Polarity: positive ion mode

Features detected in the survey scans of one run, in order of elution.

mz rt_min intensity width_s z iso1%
1022.670 17.53 3.3e1 6 - -
691.697 17.53 2.7e1 12 - -
556.580 17.53 2.6e1 20 - -
421.336 17.53 2.3e1 5 - -
673.645 17.53 2.2e1 7 - -
530.461 17.53 2.0e1 4 - -
724.681 17.53 1.8e1 5 - -
511.498 17.53 1.5e1 5 - -
690.677 17.54 4.9e1 4 - -
658.630 17.54 4.9e1 19 - -
575.539 17.54 4.2e1 5 - -
534.506 17.54 4.1e1 22 - -
628.589 17.54 3.9e1 3 - -
823.552 17.54 3.8e1 7 - -
586.537 17.54 3.3e1 8 - -
656.617 17.54 3.2e1 3 - -
583.592 17.54 3.1e1 3 - -
419.325 17.54 2.5e1 4 - -
698.644 17.54 2.5e1 4 - -
217.104 17.54 2.0e1 9 - -
513.526 17.54 1.6e1 4 - -
652.683 17.55 4.7e1 6 - -
688.672 17.55 4.5e1 3 - -
663.667 17.55 3.6e1 11 - -
589.552 17.55 3.4e1 11 - -
677.681 17.55 3.3e1 5 - -
520.485 17.55 3.0e1 7 - -
657.606 17.55 2.7e1 5 - -
673.661 17.55 2.3e1 4 - -
217.108 17.55 1.7e1 6 - -
273.170 17.55 5.0e1 3 - -
560.516 17.55 3.9e1 8 - -
182.191 17.55 3.4e1 7 - -
589.546 17.55 3.3e1 4 - -
558.492 17.55 2.8e1 16 - -
496.489 17.55 2.6e1 12 - -
559.498 17.55 2.6e1 7 - -
494.470 17.55 2.1e1 4 - -
722.422 17.55 1.5e1 5 - -
697.664 17.55 1.4e1 7 - -
647.636 17.56 3.9e1 11 - -
637.649 17.56 3.4e1 2 - -
338.343 17.56 3.0e1 3 - -
730.711 17.56 2.9e1 4 - -
614.558 17.56 2.9e1 4 - -
532.490 17.56 2.9e1 6 - -
714.698 17.56 2.8e1 7 - -
575.529 17.56 2.7e1 9 - -
693.711 17.56 2.6e1 7 - -
612.642 17.56 2.5e1 6 - -
136.024 17.56 1.4e1 6 - -
365.893 17.56 1.4e1 3 - -
524.516 17.57 4.8e1 12 - -
666.692 17.57 4.0e1 7 - -
718.722 17.57 3.2e1 4 - -
659.629 17.57 2.1e1 3 - -
471.342 17.57 2.0e1 7 - -
766.731 17.57 1.8e1 7 - -
457.330 17.57 1.4e1 4 - -
565.551 17.58 4.3e1 14 - -
591.564 17.58 4.3e1 11 - -
672.651 17.58 3.7e1 5 - -
615.565 17.58 2.9e1 6 - -
643.585 17.58 2.2e1 7 - -
613.548 17.58 1.8e1 4 - -
102.093 17.58 1.8e1 5 - -
724.661 17.58 1.6e1 5 - -
584.606 17.59 2.9e1 4 - -
102.129 17.60 4.8e1 6 - -
229.141 17.60 3.8e1 16 - -
581.591 17.60 2.7e1 4 - -
102.089 17.60 2.0e1 5 - -
622.452 17.61 4.7e1 3 - -
586.534 17.61 3.6e1 6 - -
186.149 17.61 3.2e1 5 - -
654.606 17.61 2.4e1 3 - -
525.524 17.61 2.1e1 11 - -
722.411 17.61 2.0e1 4 2 86
443.334 17.61 1.8e1 6 - -
301.154 17.61 1.6e1 8 - -
105.954 17.61 4.8e1 4 - -
684.642 17.61 2.1e1 5 - -
1139.745 17.61 1.0e1 3 - -
573.504 17.62 2.3e1 5 - -
413.271 17.63 3.5e1 7 - -
507.461 17.63 1.6e1 7 - -
796.794 17.63 1.5e1 4 - -
550.532 17.64 4.3e1 2 - -
577.547 17.64 3.4e1 4 - -
705.841 17.64 2.6e1 4 - -
569.585 17.64 2.6e1 4 - -
629.574 17.64 2.0e1 6 - -
1482.635 17.64 1.5e1 4 - -
822.529 17.65 5.1e1 4 - -
674.654 17.65 3.4e1 3 - -
977.786 17.65 2.3e1 5 - -
679.676 17.65 2.0e1 5 - -
1211.718 17.65 1.9e1 5 - -
822.972 17.65 1.8e1 6 - -
1006.757 17.66 4.7e1 12 - -
